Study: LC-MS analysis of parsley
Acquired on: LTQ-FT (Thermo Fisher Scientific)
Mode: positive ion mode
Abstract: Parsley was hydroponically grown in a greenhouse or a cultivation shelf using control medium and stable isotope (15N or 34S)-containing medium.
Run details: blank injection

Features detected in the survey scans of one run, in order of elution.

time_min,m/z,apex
5.11,614.320,6.0e3
5.15,324.207,1.5e4
5.15,614.294,8.8e3
5.15,691.079,7.1e3
5.18,789.801,4.7e3
5.18,1382.114,4.0e3
5.22,552.877,6.4e3
5.22,502.617,4.2e3
5.33,227.983,5.7e3
5.37,614.325,8.5e3
5.37,552.895,7.4e3
5.37,199.987,6.1e3
5.45,614.301,1.1e4
5.45,552.874,9.5e3
5.45,691.085,8.0e3
5.45,502.615,6.2e3
5.45,789.806,5.5e3
5.45,227.982,5.1e3
5.53,614.314,9.2e3
5.53,552.885,8.0e3
5.53,691.098,7.6e3
5.53,199.988,7.3e3
5.53,789.824,5.0e3
5.53,502.623,5.0e3
5.53,518.838,4.4e3
5.53,227.982,4.1e3
5.64,324.207,1.3e4
5.64,199.987,7.7e3
5.64,1105.715,4.3e3
5.72,552.867,4.1e3
5.75,614.305,5.2e3
5.83,227.983,6.0e3
5.83,789.834,4.2e3
5.87,614.321,9.1e3
5.87,552.891,8.1e3
5.87,691.108,7.6e3
5.87,502.629,5.8e3
5.95,614.334,8.4e3
5.95,552.901,7.7e3
5.95,199.988,7.5e3
5.95,199.029,4.3e3
5.95,789.846,4.0e3
6.02,691.120,7.3e3
6.02,502.641,4.4e3
6.21,614.292,6.7e3
6.21,227.983,6.5e3
6.21,614.301,6.4e3
6.21,691.085,6.2e3
6.21,552.870,5.7e3
6.25,614.309,9.0e3
6.25,552.880,7.7e3
6.25,502.617,5.5e3
6.25,789.819,4.4e3
6.29,691.094,7.1e3
6.29,391.284,5.8e3
6.33,502.620,4.6e3
6.41,691.103,6.8e3
6.64,199.988,5.9e3
6.67,691.097,6.5e3
6.71,227.983,6.1e3
6.75,552.894,7.8e3
6.79,516.974,8.3e3
6.79,481.135,6.2e3
6.79,614.346,5.3e3
6.79,552.916,5.1e3
6.79,845.078,4.4e3
6.79,483.722,4.1e3
6.83,502.631,4.9e3
6.98,199.988,5.5e3
7.02,324.207,1.3e4
7.06,614.341,5.8e3
7.17,614.359,5.7e3
7.17,552.927,5.2e3
7.29,691.118,6.2e3
7.32,614.348,7.3e3
7.32,552.915,6.5e3
7.32,502.651,4.6e3
7.32,789.864,4.2e3
7.52,614.317,9.6e3
7.52,552.887,8.7e3
7.52,691.104,7.3e3
7.52,502.627,5.7e3
7.52,789.826,4.6e3
7.56,614.307,7.7e3
7.56,552.879,7.0e3
7.59,691.087,6.2e3
7.59,502.612,4.5e3
7.63,227.983,5.5e3
7.63,199.988,4.5e3
7.71,614.322,7.3e3
7.71,552.892,6.5e3
7.71,691.109,6.0e3
7.75,614.347,5.8e3
7.79,502.634,5.4e3
7.79,199.987,4.5e3
7.83,614.329,8.4e3
7.83,552.898,7.7e3
7.83,227.983,4.5e3
7.83,789.846,4.2e3
7.86,552.903,7.6e3
